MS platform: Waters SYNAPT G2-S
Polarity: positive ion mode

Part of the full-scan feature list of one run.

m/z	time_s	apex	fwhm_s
211.929	839	3.6e2	28
149.958	839	3.3e2	21
280.864	839	2.9e2	39
233.877	839	2.7e2	52
206.949	839	2.2e2	35
244.897	839	2.2e2	40
361.819	839	2.1e2	20
471.790	839	1.8e2	24
197.910	842	9.5e2	35
185.926	842	3.1e2	31
270.886	842	2.8e2	24
179.990	842	2.7e2	36
221.910	842	2.6e2	47
194.942	842	2.1e2	20
271.908	842	2.1e2	28
197.927	842	1.5e2	36
341.029	847	3.1e2	20
119.090	847	2.2e2	32
409.755	847	1.2e2	39
207.932	850	3.3e2	44
114.066	850	2.9e2	44
174.938	850	2.4e2	44
153.066	850	2.0e2	39
309.857	850	1.8e2	28
105.035	850	1.8e2	28
227.939	850	1.7e2	51
394.852	850	1.7e2	20
256.877	850	1.5e2	39
177.968	853	4.5e2	40
234.865	858	3.8e2	32
288.915	858	3.6e2	36
231.887	858	1.6e2	51
159.118	858	1.4e2	39
263.859	858	1.3e2	39
191.926	861	1.7e2	39
267.870	866	1.4e2	32
169.906	870	3.7e2	28
357.834	870	2.4e2	28
379.821	870	1.3e2	23
145.107	874	3.2e2	28
389.817	878	5.1e2	28
